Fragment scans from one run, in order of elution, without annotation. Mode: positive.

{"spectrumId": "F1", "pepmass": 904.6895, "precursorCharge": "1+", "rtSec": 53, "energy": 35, "mz": [98.126, 101.974, 107.097, 131.855, 133.085, 160.959, 341.341, 380.332, 409.695, 685.486, 888.668], "I": [38, 40, 50, 58, 94, 60, 67, 78, 79, 75, 100]}

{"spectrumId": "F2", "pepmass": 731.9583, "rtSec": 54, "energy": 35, "mz": [89.060, 110.095, 115.975, 131.158, 133.086, 167.908, 177.112, 267.779], "I": [100, 16, 15, 14, 76, 18, 19, 18]}

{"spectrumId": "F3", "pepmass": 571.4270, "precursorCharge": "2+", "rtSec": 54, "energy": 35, "mz": [115.057, 115.260, 118.684, 121.772, 128.028, 131.069, 133.085, 153.195, 158.792, 173.461, 177.111, 178.114, 221.137, 243.652, 381.608, 417.974, 442.273, 467.684, 474.060], "I": [4, 5, 5, 5, 5, 8, 48, 6, 6, 100, 35, 10, 19, 8, 9, 8, 10, 8, 9]}

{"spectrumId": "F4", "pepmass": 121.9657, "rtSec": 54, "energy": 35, "mz": [53.899, 80.049], "I": [100, 87]}

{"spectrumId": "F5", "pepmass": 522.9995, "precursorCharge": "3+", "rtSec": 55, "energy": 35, "mz": [133.085, 134.733, 173.461, 177.111, 199.125, 221.138, 243.150, 429.930, 1280.338, 1433.619], "I": [97, 19, 100, 63, 43, 34, 24, 27, 35, 29]}

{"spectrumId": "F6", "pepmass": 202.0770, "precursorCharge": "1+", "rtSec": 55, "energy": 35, "mz": [57.060, 67.037, 69.065, 78.023, 88.116, 182.970, 202.077], "I": [3, 3, 3, 3, 3, 3, 100]}

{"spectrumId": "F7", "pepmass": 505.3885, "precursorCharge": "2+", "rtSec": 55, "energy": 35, "mz": [99.493, 99.865, 102.063, 116.684, 125.698, 133.085, 147.330, 147.339, 147.348, 147.357, 147.367, 147.376, 148.278, 155.724, 171.567, 173.462, 177.111, 221.137, 247.114, 264.463, 266.075, 330.698, 345.230, 607.965, 672.127, 695.372, 858.456], "I": [17, 17, 17, 26, 23, 100, 27, 32, 46, 48, 44, 40, 25, 23, 30, 58, 28, 49, 26, 29, 36, 31, 30, 33, 33, 28, 37]}

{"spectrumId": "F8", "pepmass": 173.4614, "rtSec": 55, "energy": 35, "mz": [51.670, 60.444, 64.157, 64.863, 80.629, 93.870, 103.400, 140.348, 153.495, 173.463], "I": [10, 12, 10, 10, 11, 11, 12, 12, 11, 100]}

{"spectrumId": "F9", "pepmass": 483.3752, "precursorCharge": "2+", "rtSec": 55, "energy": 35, "mz": [102.483, 102.563, 103.892, 104.323, 104.883, 109.447, 113.104, 116.814, 127.646, 133.085, 138.387, 139.624, 153.690, 165.353, 165.821, 168.796, 173.456, 173.466, 208.779, 209.194, 253.361, 466.082, 503.304, 611.394, 639.073, 646.107, 924.665], "I": [12, 12, 13, 11, 14, 13, 14, 16, 16, 69, 21, 16, 18, 18, 25, 19, 100, 81, 22, 18, 21, 25, 28, 23, 22, 29, 24]}

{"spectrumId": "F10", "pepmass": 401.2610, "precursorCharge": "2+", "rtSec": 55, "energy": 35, "mz": [89.059, 93.465, 97.283, 104.784, 109.209, 113.364, 119.361, 130.811, 133.085, 170.130, 173.455, 173.465, 203.415, 206.692, 221.137, 221.929, 265.775, 285.595, 308.802, 621.839, 791.843], "I": [23, 6, 8, 8, 10, 10, 9, 10, 24, 12, 62, 100, 13, 13, 15, 13, 14, 18, 14, 14, 15]}

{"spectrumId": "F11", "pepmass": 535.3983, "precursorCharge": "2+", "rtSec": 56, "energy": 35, "mz": [113.961, 114.015, 115.682, 121.643, 122.127, 122.306, 124.385, 126.159, 128.353, 132.591, 133.085, 173.458, 173.467, 174.176, 177.112, 188.698, 209.710, 214.704, 268.079, 273.526, 304.790, 311.197, 322.666, 323.347, 477.221, 477.345, 489.806, 556.041], "I": [8, 9, 9, 8, 9, 9, 10, 8, 9, 9, 35, 100, 28, 11, 12, 15, 10, 12, 12, 13, 11, 15, 14, 12, 13, 14, 20, 15]}

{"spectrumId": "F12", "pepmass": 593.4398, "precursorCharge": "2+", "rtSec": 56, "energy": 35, "mz": [109.688, 110.331, 111.618, 121.859, 126.131, 133.085, 139.583, 163.877, 173.460, 177.111, 179.422, 241.607, 260.616, 282.341, 400.826, 438.424, 542.809, 647.999, 897.855, 1141.596], "I": [6, 6, 5, 6, 7, 24, 8, 8, 100, 20, 8, 10, 8, 10, 9, 9, 10, 10, 11, 12]}

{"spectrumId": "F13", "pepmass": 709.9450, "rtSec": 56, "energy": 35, "mz": [87.044, 89.060, 98.066, 133.086, 156.134, 177.112, 308.819, 383.142, 440.209, 495.265, 496.272, 552.334, 591.768, 608.396, 611.718, 664.460, 665.458], "I": [25, 100, 17, 60, 16, 33, 15, 17, 26, 27, 94, 59, 15, 41, 17, 83, 22]}

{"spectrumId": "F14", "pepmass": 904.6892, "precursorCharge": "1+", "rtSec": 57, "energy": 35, "mz": [99.918, 104.067, 108.897, 125.016, 133.085, 141.174, 156.032, 190.929, 192.876, 212.023, 229.789, 264.829, 272.820, 306.050, 344.927, 424.676, 545.088, 588.220, 695.670, 888.670], "I": [37, 31, 36, 44, 86, 49, 61, 51, 52, 68, 62, 65, 58, 63, 64, 62, 67, 72, 70, 100]}

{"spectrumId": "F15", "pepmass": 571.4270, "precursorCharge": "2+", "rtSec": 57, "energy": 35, "mz": [109.010, 112.348, 113.284, 115.252, 117.091, 133.085, 134.089, 138.161, 142.866, 173.458, 173.467, 177.111, 178.114, 199.125, 205.889, 206.203, 211.534, 221.138, 228.139, 242.532, 316.715, 325.201, 385.364, 400.433, 547.267, 949.719], "I": [6, 5, 6, 6, 8, 55, 12, 7, 7, 100, 19, 31, 9, 18, 8, 10, 9, 19, 9, 8, 10, 10, 11, 11, 10, 11]}

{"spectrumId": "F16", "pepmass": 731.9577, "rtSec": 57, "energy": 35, "mz": [87.044, 89.060, 133.086, 141.990, 177.112, 363.685, 409.722], "I": [34, 100, 100, 22, 45, 20, 22]}

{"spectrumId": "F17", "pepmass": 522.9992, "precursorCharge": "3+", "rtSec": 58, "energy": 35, "mz": [131.486, 132.781, 133.085, 145.137, 151.539, 173.455, 173.463, 177.111, 189.624, 199.124, 226.237, 243.470, 263.810, 269.220, 274.917, 309.521, 377.694, 713.771, 816.354, 886.391, 918.610, 1074.097, 1210.249, 1474.514], "I": [21, 18, 100, 20, 25, 24, 51, 68, 24, 46, 24, 29, 27, 22, 28, 26, 26, 27, 30, 26, 27, 30, 30, 27]}

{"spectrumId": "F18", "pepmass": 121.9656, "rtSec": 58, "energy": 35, "mz": [51.941, 51.942, 59.020, 63.060, 79.045, 80.049, 81.915, 85.948, 94.065, 97.922], "I": [60, 60, 58, 74, 61, 82, 57, 60, 100, 62]}

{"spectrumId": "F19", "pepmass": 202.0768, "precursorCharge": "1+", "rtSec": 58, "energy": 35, "mz": [57.349, 57.430, 60.325, 71.804, 72.765, 78.102, 82.445, 83.552, 84.607, 87.712, 91.494, 103.312, 114.566, 117.989, 129.646, 173.456, 173.463, 191.760, 202.077], "I": [3, 3, 3, 3, 4, 3, 3, 4, 3, 3, 3, 3, 3, 3, 4, 4, 6, 3, 100]}

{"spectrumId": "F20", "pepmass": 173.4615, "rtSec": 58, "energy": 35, "mz": [54.953, 56.065, 57.007, 79.002, 99.892, 162.041, 162.933], "I": [90, 71, 77, 86, 87, 84, 100]}

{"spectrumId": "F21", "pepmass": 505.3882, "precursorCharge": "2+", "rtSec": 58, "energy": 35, "mz": [133.085, 133.270, 135.156, 141.849, 148.373, 156.953, 171.835, 173.458, 177.111, 198.046, 200.479, 202.470, 228.040, 245.346, 269.230, 278.269, 335.579, 773.961], "I": [53, 12, 8, 10, 9, 11, 15, 100, 12, 12, 10, 12, 13, 11, 12, 12, 13, 13]}

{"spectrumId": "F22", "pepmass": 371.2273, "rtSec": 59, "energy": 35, "mz": [64.939, 89.059, 123.989, 134.995, 268.265], "I": [70, 100, 69, 73, 66]}

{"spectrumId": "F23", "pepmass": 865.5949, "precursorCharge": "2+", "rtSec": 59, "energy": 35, "mz": [147.305, 147.337, 147.345, 147.354, 147.362, 147.371, 147.379, 149.809, 156.644, 173.458, 178.478, 199.153, 202.057, 211.488, 231.993, 235.981, 295.267, 330.569, 332.344, 485.291, 588.190, 849.930, 1042.573], "I": [42, 50, 62, 91, 73, 81, 58, 44, 44, 100, 48, 46, 61, 50, 50, 50, 61, 56, 53, 67, 56, 61, 52]}

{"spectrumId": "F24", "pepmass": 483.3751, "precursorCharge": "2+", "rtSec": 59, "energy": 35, "mz": [104.859, 106.802, 107.454, 120.274, 128.239, 133.085, 148.283, 156.415, 170.525, 173.454, 173.463, 177.112, 199.929, 221.138, 283.173, 283.261, 284.177, 340.208, 351.460, 357.432, 471.147, 503.303], "I": [9, 9, 8, 9, 11, 40, 14, 10, 11, 17, 100, 27, 12, 16, 13, 13, 13, 20, 14, 16, 13, 13]}

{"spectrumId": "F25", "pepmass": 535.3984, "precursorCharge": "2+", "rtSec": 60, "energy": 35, "mz": [104.814, 108.611, 110.841, 125.075, 130.761, 131.293, 133.085, 136.062, 142.753, 143.939, 154.856, 155.099, 173.460, 177.111, 221.138, 247.612, 264.253, 306.666, 376.020, 403.324, 461.278], "I": [23, 23, 20, 26, 28, 24, 82, 29, 31, 30, 34, 27, 100, 41, 43, 38, 34, 39, 35, 37, 43]}

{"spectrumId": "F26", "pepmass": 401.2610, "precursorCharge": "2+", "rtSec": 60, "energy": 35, "mz": [89.059, 90.846, 103.806, 104.956, 111.116, 113.735, 114.497, 119.837, 133.086, 144.696, 147.335, 147.345, 147.355, 147.364, 147.373, 147.382, 160.278, 166.336, 173.408, 173.458, 173.465, 179.192, 204.851, 381.650, 507.482, 534.783, 537.190, 727.293], "I": [49, 27, 39, 29, 31, 33, 38, 37, 54, 43, 53, 71, 100, 79, 40, 44, 34, 42, 41, 77, 43, 42, 46, 51, 53, 57, 59, 55]}

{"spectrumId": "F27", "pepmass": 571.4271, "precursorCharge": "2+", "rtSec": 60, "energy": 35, "mz": [110.571, 126.976, 133.085, 134.089, 134.369, 173.461, 174.358, 174.672, 177.111, 182.080, 185.236, 195.124, 199.124, 221.138, 251.815, 277.809, 309.190, 428.763, 448.661, 479.797], "I": [6, 5, 55, 9, 5, 100, 7, 7, 24, 7, 7, 7, 8, 8, 8, 9, 11, 17, 9, 9]}

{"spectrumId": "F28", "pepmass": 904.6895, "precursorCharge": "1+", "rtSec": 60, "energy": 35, "mz": [99.876, 103.944, 106.848, 133.085, 136.035, 266.953, 322.093, 376.266, 517.494], "I": [42, 48, 63, 100, 58, 71, 78, 98, 94]}

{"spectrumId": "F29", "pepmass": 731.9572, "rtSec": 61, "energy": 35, "mz": [87.044, 89.060, 133.086, 159.908, 177.112, 214.892, 261.312, 323.218, 410.733], "I": [20, 100, 55, 15, 20, 12, 15, 13, 14]}

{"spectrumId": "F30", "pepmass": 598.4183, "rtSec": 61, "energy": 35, "mz": [89.059, 133.085, 139.037, 288.235, 404.834, 463.906], "I": [100, 77, 26, 32, 30, 26]}

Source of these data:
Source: Homo sapiens
Mass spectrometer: Obitrap ID-X Tribrid
This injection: time: 219 days post-mortem; method: HILIC, positive ESI, metabolomics; clinical group: deceased body donor; material: tibial bone; decomposition stage: Skeletonised
Data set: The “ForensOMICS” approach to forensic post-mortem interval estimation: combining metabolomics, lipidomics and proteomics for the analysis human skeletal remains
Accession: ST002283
